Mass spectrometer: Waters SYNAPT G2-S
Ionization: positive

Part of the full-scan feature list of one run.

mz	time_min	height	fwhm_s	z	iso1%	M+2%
234.882	0.72	4.0e2	6	-	-	-
274.861	0.72	4.0e2	4	-	-	-
231.899	0.72	3.6e2	7	-	-	-
336.802	0.72	3.5e2	4	-	-	-
214.912	0.72	3.4e2	6	-	-	-
144.867	0.72	3.4e2	4	-	-	-
290.796	0.72	3.4e2	4	-	-	-
276.871	0.72	3.3e2	9	-	-	-
285.873	0.72	3.3e2	6	-	-	-
259.893	0.72	3.2e2	4	-	-	-
268.870	0.72	3.2e2	7	-	-	-
290.887	0.72	3.2e2	6	-	-	-
130.966	0.72	2.9e2	6	-	-	-
290.853	0.72	2.9e2	7	-	-	-
174.951	0.72	2.7e2	8	-	-	-
122.973	0.72	2.6e2	12	-	-	-
166.945	0.72	2.4e2	12	-	-	-
185.912	0.72	2.4e2	9	-	-	-
246.862	0.73	2.2e4	5	1	7	11
113.964	0.73	8.8e3	6	1	3	3
218.867	0.73	4.6e3	6	1	7	22
264.872	0.73	4.5e3	6	1	9	15
131.974	0.73	3.5e3	6	-	-	-
172.862	0.73	2.7e3	6	1	7	-
318.793	0.73	2.7e3	6	-	-	-
196.920	0.73	2.3e3	9	1	12	12
230.890	0.73	2.1e3	6	-	-	-
236.877	0.73	2.1e3	7	-	-	-
116.972	0.73	2.1e3	6	-	-	-
190.872	0.73	1.8e3	6	-	-	-
159.969	0.73	1.8e3	7	1	10	-
168.925	0.73	1.7e3	9	-	-	-
282.883	0.73	1.7e3	5	-	-	-
245.865	0.73	1.7e3	5	-	-	-
254.857	0.73	1.6e3	5	-	-	-
278.834	0.73	1.5e3	6	-	-	-
178.910	0.73	1.4e3	8	1	11	-
296.844	0.73	1.4e3	6	1	19	40
208.883	0.73	1.3e3	6	-	-	-
140.068	0.73	1.2e3	17	-	-	-
256.853	0.73	1.1e3	5	-	-	-
118.967	0.73	1.1e3	6	-	-	-
250.858	0.73	1.1e3	5	-	-	-
226.893	0.73	9.2e2	6	-	-	-
214.930	0.73	9.2e2	8	-	-	-
320.794	0.73	8.6e2	3	-	-	-
254.888	0.73	8.5e2	4	-	-	-
219.936	0.73	8.0e2	9	-	-	-
216.872	0.73	6.7e2	7	-	-	-
258.853	0.73	6.6e2	3	-	-	-
132.959	0.73	6.6e2	8	-	-	-
248.900	0.73	6.4e2	6	-	-	-
262.877	0.73	6.3e2	4	-	-	-
118.943	0.73	6.2e2	8	-	-	-
314.854	0.73	5.9e2	6	-	-	-
232.884	0.73	5.7e2	4	-	-	-
139.988	0.73	5.2e2	6	-	-	-
182.940	0.73	5.1e2	8	-	-	-
263.874	0.73	5.1e2	7	-	-	-
217.871	0.73	5.1e2	7	-	-	-
222.864	0.73	5.0e2	4	-	-	-
302.820	0.73	4.9e2	6	-	-	-
206.916	0.73	4.7e2	8	-	-	-
192.961	0.73	4.6e2	8	-	-	-
111.969	0.73	4.1e2	7	-	-	-
209.951	0.73	4.0e2	12	-	-	-
292.886	0.73	3.8e2	7	-	-	-
287.889	0.73	3.8e2	6	-	-	-
100.957	0.73	3.8e2	6	-	-	-
280.871	0.73	3.6e2	11	-	-	-
280.835	0.73	3.6e2	4	-	-	-
104.963	0.73	3.6e2	6	-	-	-
136.953	0.73	3.4e2	8	-	-	-
317.795	0.73	3.4e2	4	-	-	-
127.980	0.73	3.1e2	7	-	-	-
146.938	0.73	3.0e2	6	-	-	-
258.887	0.73	2.9e2	8	-	-	-
188.877	0.73	2.9e2	4	-	-	-
177.864	0.73	2.8e2	7	-	-	-
228.859	0.73	2.7e2	5	-	-	-
226.876	0.73	2.7e2	7	-	-	-
334.837	0.73	2.7e2	4	-	-	-
192.939	0.73	2.6e2	23	-	-	-
150.969	0.73	2.6e2	9	-	-	-
170.915	0.73	2.5e2	11	-	-	-
120.964	0.73	2.5e2	4	-	-	-
129.979	0.73	2.5e2	8	-	-	-
200.878	0.73	2.4e2	6	-	-	-
224.927	0.75	5.3e2	8	-	-	-
272.879	0.78	2.6e2	19	-	-	-
172.094	0.81	2.9e2	4	-	-	-
164.128	0.83	5.4e2	4	-	-	-
257.147	0.85	5.7e2	6	-	-	-
281.050	0.88	5.2e2	6	-	-	-
252.144	0.90	3.6e2	8	-	-	-
119.086	0.98	2.4e2	9	-	-	-
131.930	1.01	6.3e2	5	-	-	-
186.891	1.01	4.4e2	7	-	-	-
170.990	1.01	4.1e2	25	-	-	-
133.927	1.01	3.4e2	4	-	-	-
149.941	1.01	3.1e2	6	-	-	-
204.901	1.03	2.4e2	6	-	-	-
234.951	1.04	2.4e2	24	-	-	-
299.062	1.09	2.4e2	30	-	-	-
166.959	1.30	2.8e2	52	-	-	-
223.062	1.37	2.6e2	11	-	-	-
281.050	1.47	7.1e2	5	-	-	-
170.096	1.56	6.4e2	17	-	-	-
246.902	1.61	4.0e2	17	-	-	-
228.231	1.76	3.2e2	11	-	-	-
170.925	1.78	2.5e2	26	-	-	-
184.969	1.82	5.5e2	324	-	-	-
299.061	1.86	2.5e2	10	-	-	-
214.917	1.89	2.5e2	33	-	-	-
174.985	1.92	5.1e2	204	-	-	-
170.914	1.92	2.4e2	22	-	-	-
285.278	2.05	2.9e2	24	-	-	-
158.972	2.12	2.8e2	17	-	-	-
170.977	2.18	1.0e3	335	-	-	-
234.951	2.20	3.6e2	106	-	-	-
299.059	2.35	2.8e2	8	-	-	-
281.051	2.44	4.2e2	5	1	26	-
158.041	2.48	2.6e2	21	-	-	-
285.280	2.56	2.5e2	12	-	-	-
111.023	2.69	2.5e2	7	-	-	-
154.931	2.70	2.4e2	16	-	-	-
230.888	2.79	2.6e2	9	-	-	-
224.128	2.85	1.4e3	376	-	-	-
188.974	2.85	3.0e2	12	-	-	-
271.263	2.93	3.4e2	12	-	-	-
228.892	3.00	2.5e2	74	-	-	-
429.239	3.01	3.9e2	120	-	-	-
225.131	3.13	2.7e2	36	-	-	-
162.938	3.16	2.9e2	6	-	-	-
222.112	3.18	3.2e2	45	-	-	-
246.862	3.19	2.8e2	5	-	-	-
130.159	3.24	2.9e2	14	-	-	-
216.940	3.37	2.7e2	47	-	-	-
200.980	3.44	2.7e2	39	-	-	-
198.985	3.47	5.3e2	244	-	-	-
164.128	3.47	3.1e2	21	-	-	-
248.967	3.49	3.2e2	69	-	-	-
281.052	3.50	2.8e2	9	-	-	-
190.995	3.63	2.4e2	68	-	-	-
159.969	3.67	3.2e2	117	-	-	-
218.867	3.67	2.4e2	13	-	-	-
272.879	3.71	2.7e2	178	-	-	-
156.962	3.78	6.3e2	192	-	-	-
138.964	3.80	2.5e2	100	-	-	-
154.943	3.83	2.5e2	60	-	-	-
214.917	3.89	2.9e2	137	-	-	-
136.931	3.89	2.8e2	86	-	-	-
140.964	3.89	2.7e2	40	-	-	-
170.914	3.93	3.2e2	62	-	-	-
413.267	3.94	3.9e2	9	-	-	-
170.925	3.96	2.8e2	20	-	-	-
154.941	3.96	2.4e2	56	-	-	-
183.095	3.98	2.5e2	7	-	-	-
157.045	3.98	2.4e2	35	-	-	-
173.078	4.17	9.2e2	10	-	-	-
230.890	4.24	4.2e2	58	-	-	-
198.958	4.32	2.9e2	166	-	-	-
280.873	4.35	2.4e2	17	-	-	-
158.040	4.45	2.6e2	17	-	-	-
194.953	4.53	3.2e2	218	-	-	-
186.965	4.55	2.7e2	140	-	-	-
116.931	4.61	2.4e2	11	-	-	-
111.011	4.63	3.0e2	38	-	-	-
185.115	4.69	2.6e2	140	-	-	-
276.911	4.76	2.5e2	9	-	-	-
225.130	4.92	3.0e2	30	-	-	-
429.235	5.03	3.4e2	8	-	-	-
229.141	5.05	4.3e2	158	-	-	-
230.890	5.07	3.5e2	100	-	-	-
216.941	5.20	3.1e2	44	-	-	-
142.984	5.21	3.2e2	16	-	-	-
140.068	5.25	1.1e3	207	-	-	-
180.947	5.30	4.6e2	165	-	-	-
166.959	5.36	4.0e2	52	-	-	-
285.277	5.36	2.7e2	26	-	-	-
171.099	5.41	2.8e2	35	-	-	-
222.112	5.43	2.6e2	106	-	-	-
162.937	5.47	3.9e2	81	-	-	-
257.147	5.54	5.3e2	224	-	-	-
116.972	5.56	2.7e2	11	-	-	-
215.125	5.59	2.7e2	16	-	-	-
212.964	5.62	2.6e2	27	-	-	-
170.963	5.64	8.5e2	379	-	-	-
156.962	5.69	6.3e2	149	-	-	-
285.279	5.72	2.4e2	34	-	-	-
134.942	5.74	1.3e3	352	-	-	-
214.918	5.74	3.5e2	18	-	-	-
244.935	5.77	2.5e2	25	-	-	-
212.919	5.78	2.8e2	30	-	-	-
190.995	5.78	2.4e2	17	-	-	-
429.235	5.82	2.5e2	8	-	-	-
174.972	5.83	7.9e2	282	-	-	-
225.131	5.88	2.8e2	23	-	-	-
429.239	5.95	4.5e2	43	-	-	-
210.935	6.01	3.9e2	80	-	-	-
249.156	6.03	2.4e2	15	-	-	-
188.988	6.06	9.7e2	324	-	-	-
111.011	6.29	3.1e2	42	-	-	-
156.042	6.35	2.4e3	306	-	-	-
217.104	6.37	4.0e2	126	1	18	-
281.052	6.47	8.0e2	5	-	-	-
223.064	6.47	4.6e2	5	-	-	-
150.112	6.50	3.0e2	43	-	-	-
158.972	6.50	3.0e2	12	-	-	-
216.939	6.52	2.6e2	9	-	-	-
214.917	6.55	2.4e2	20	-	-	-
281.050	6.57	8.6e2	4	-	-	-
219.174	6.57	6.9e2	4	-	-	-
223.062	6.57	3.8e2	4	-	-	-
161.132	6.57	3.3e2	11	-	-	-
158.096	6.57	3.2e2	15	-	-	-
299.294	6.57	3.0e2	4	-	-	-
150.914	6.60	5.5e2	10	-	-	-
212.920	6.65	2.4e2	36	-	-	-
299.060	6.66	4.2e2	5	-	-	-
223.063	6.66	3.4e2	5	-	-	-
282.051	6.66	2.7e2	7	-	-	-
281.050	6.77	9.6e2	5	-	-	-
271.262	6.77	5.1e2	5	-	-	-
154.942	6.79	3.0e2	7	-	-	-
223.063	6.84	3.1e2	9	-	-	-
220.180	6.84	2.5e2	25	-	-	-
248.966	6.89	2.8e2	23	-	-	-
161.133	6.94	3.8e2	5	-	-	-
152.953	6.97	1.2e3	293	-	-	-
157.046	7.01	2.7e2	31	-	-	-
161.096	7.04	3.2e3	5	-	-	-
281.050	7.04	1.8e3	5	-	-	-
250.118	7.04	1.1e3	5	-	-	-
219.174	7.04	1.0e3	5	-	-	-
179.107	7.04	9.8e2	5	-	-	-
271.262	7.04	7.9e2	5	-	-	-
228.232	7.04	7.1e2	5	-	-	-
299.062	7.04	5.6e2	9	-	-	-
297.082	7.04	4.2e2	9	-	-	-
119.086	7.04	3.0e2	8	-	-	-
371.100	7.04	3.0e2	13	-	-	-
283.030	7.04	2.4e2	7	-	-	-
223.063	7.06	6.3e2	9	-	-	-
283.049	7.06	2.4e2	13	-	-	-
282.052	7.12	3.4e2	12	-	-	-
299.294	7.14	4.0e2	4	-	-	-
140.068	7.19	8.6e2	13	-	-	-
189.000	7.19	4.1e2	15	-	-	-
133.065	7.23	5.7e2	5	-	-	-
161.132	7.23	4.3e2	10	-	-	-
355.067	7.23	2.9e2	5	-	-	-
159.116	7.32	8.5e2	6	-	-	-
299.294	7.32	7.4e2	10	1	20	-
233.072	7.32	2.7e2	16	-	-	-
279.093	7.34	3.6e4	11	1	15	2
177.127	7.34	3.0e3	6	1	16	-
161.096	7.34	3.0e3	10	-	-	-
281.050	7.34	2.0e3	5	1	29	-
149.023	7.34	1.5e3	6	1	12	-
250.118	7.34	1.4e3	6	-	-	-
219.174	7.34	1.3e3	6	-	-	-
170.097	7.34	1.0e3	11	-	-	-
271.263	7.34	9.0e2	6	-	-	-
187.126	7.34	7.9e2	11	1	15	-
163.075	7.34	7.4e2	11	-	-	-
299.061	7.34	7.0e2	7	-	-	-
133.065	7.34	5.9e2	6	1	14	-
297.082	7.34	4.4e2	7	-	-	-
257.247	7.34	3.7e2	11	-	-	-
371.100	7.34	3.6e2	5	-	-	-
191.142	7.34	3.3e2	9	-	-	-
173.132	7.34	2.9e2	6	-	-	-
220.181	7.35	2.9e2	11	-	-	-
224.128	7.38	8.6e2	5	-	-	-
220.179	7.40	2.9e2	17	-	-	-
179.107	7.41	1.5e3	4	-	-	-
223.063	7.41	8.0e2	4	-	-	-
162.100	7.41	5.2e2	4	-	-	-
355.071	7.41	4.8e2	12	-	-	-
161.133	7.41	4.1e2	9	-	-	-
391.283	7.41	3.1e2	5	-	-	-
293.108	7.41	2.9e2	5	-	-	-
225.043	7.41	2.5e2	22	-	-	-
251.122	7.41	2.5e2	16	-	-	-
213.160	7.43	2.5e2	11	-	-	-
210.935	7.45	5.9e2	39	-	-	-
429.239	7.46	4.2e2	25	1	29	-
203.003	7.48	2.4e2	16	-	-	-
281.050	7.50	1.8e3	5	-	-	-
299.061	7.50	7.2e2	5	-	-	-
285.278	7.50	4.8e2	10	-	-	-
222.113	7.54	3.0e2	14	-	-	-
197.920	7.54	2.9e2	14	-	-	-
111.011	7.54	2.8e2	5	-	-	-
230.889	7.56	3.6e2	10	-	-	-
281.050	7.59	1.7e3	4	-	-	-
219.174	7.59	1.2e3	4	-	-	-
299.061	7.59	7.1e2	4	1	29	-
271.262	7.59	6.8e2	4	1	26	-
355.069	7.59	5.0e2	10	1	34	-
299.295	7.59	4.7e2	5	-	-	-
371.100	7.59	4.2e2	5	-	-	-
257.247	7.59	4.1e2	4	-	-	-
283.049	7.59	3.9e2	11	-	-	-
205.158	7.59	2.7e2	7	-	-	-
413.265	7.63	4.1e2	16	-	-	-
177.127	7.69	2.5e3	5	-	-	-
281.050	7.69	1.5e3	5	-	-	-
179.106	7.69	1.2e3	5	-	-	-
271.261	7.69	6.6e2	5	-	-	-
223.063	7.69	6.0e2	6	-	-	-
133.065	7.69	5.3e2	5	-	-	-
199.180	7.69	5.2e2	16	-	-	-
225.042	7.69	3.3e2	8	-	-	-
168.925	7.72	9.6e2	22	-	-	-
301.074	7.74	1.3e3	5	-	-	-
257.147	7.76	3.6e2	15	-	-	-
281.050	7.78	1.7e3	6	1	28	-
219.173	7.78	1.1e3	5	-	-	-
163.076	7.78	8.8e2	5	-	-	-
219.056	7.78	8.2e2	5	1	12	-
271.263	7.78	7.3e2	5	-	-	-
223.063	7.78	6.7e2	5	-	-	-
355.069	7.78	4.7e2	5	-	-	-
119.085	7.78	3.2e2	9	-	-	-
121.065	7.78	2.7e2	10	-	-	-
140.964	7.82	2.6e2	19	-	-	-
161.096	7.87	3.2e3	4	-	-	-
250.118	7.87	1.4e3	4	-	-	-
179.107	7.87	1.3e3	4	-	-	-
299.061	7.87	6.6e2	5	-	-	-
223.064	7.87	6.4e2	4	-	-	-
271.262	7.87	6.0e2	4	1	20	-
297.082	7.87	5.6e2	4	-	-	-
133.065	7.87	4.6e2	5	-	-	-
299.294	7.87	4.4e2	4	-	-	-
257.247	7.87	3.4e2	4	-	-	-
391.284	7.87	2.5e2	12	-	-	-
225.043	7.87	2.4e2	40	-	-	-
119.086	7.89	3.3e2	5	-	-	-
152.953	7.92	9.0e2	22	-	-	-
188.988	7.92	7.0e2	6	-	-	-
174.972	7.92	6.1e2	5	-	-	-
299.294	7.97	4.9e2	5	-	-	-
158.096	7.97	3.9e2	10	-	-	-
196.920	8.00	1.5e3	5	-	-	-
177.127	8.05	2.7e3	4	-	-	-
281.050	8.05	2.0e3	4	-	-	-
149.023	8.05	1.5e3	4	-	-	-
179.107	8.05	1.2e3	4	-	-	-
219.174	8.05	1.0e3	4	-	-	-
223.063	8.05	8.0e2	5	-	-	-
299.061	8.05	7.2e2	5	-	-	-
283.047	8.05	4.3e2	3	-	-	-
213.160	8.05	3.1e2	19	-	-	-
173.132	8.05	2.7e2	18	-	-	-
196.919	8.09	1.5e3	6	-	-	-
301.075	8.09	1.4e3	5	-	-	-
159.969	8.11	3.8e2	7	-	-	-
227.176	8.11	2.4e2	48	-	-	-
281.051	8.15	1.6e3	4	-	-	-
250.118	8.15	1.1e3	4	-	-	-
170.097	8.15	9.5e2	4	-	-	-
163.075	8.15	7.9e2	4	-	-	-
271.263	8.15	6.8e2	4	-	-	-
299.061	8.15	6.8e2	5	1	24	-
223.063	8.15	6.5e2	4	-	-	-
162.100	8.15	5.7e2	6	-	-	-
133.065	8.15	5.5e2	4	-	-	-
299.294	8.15	5.0e2	4	-	-	-
355.070	8.15	4.0e2	4	-	-	-
235.169	8.15	2.9e2	17	-	-	-
156.962	8.18	5.4e2	12	-	-	-
155.975	8.18	2.5e2	10	-	-	-
170.963	8.20	6.5e2	32	-	-	-
170.977	8.20	6.3e2	11	-	-	-
157.045	8.20	2.9e2	7	-	-	-
281.051	8.23	1.5e3	5	-	-	-
271.262	8.23	7.2e2	5	-	-	-
223.063	8.23	6.7e2	5	-	-	-
299.061	8.23	5.9e2	5	-	-	-
282.052	8.23	5.6e2	26	-	-	-
162.100	8.23	4.9e2	5	-	-	-
299.293	8.23	4.5e2	5	-	-	-
196.920	8.28	1.7e3	16	-	-	-
178.909	8.28	9.7e2	17	-	-	-
194.117	8.28	6.6e2	16	-	-	-
150.914	8.28	4.8e2	20	-	-	-
180.948	8.28	3.7e2	16	-	-	-
429.239	8.28	3.4e2	25	-	-	-
161.096	8.33	3.7e3	4	-	-	-
281.050	8.33	1.6e3	4	-	-	-
250.118	8.33	1.3e3	4	-	-	-
179.107	8.33	1.1e3	4	-	-	-
170.097	8.33	9.3e2	4	-	-	-
299.061	8.33	6.3e2	5	-	-	-
223.063	8.33	6.2e2	4	-	-	-
299.293	8.33	5.2e2	4	-	-	-
355.069	8.33	5.2e2	9	1	25	-
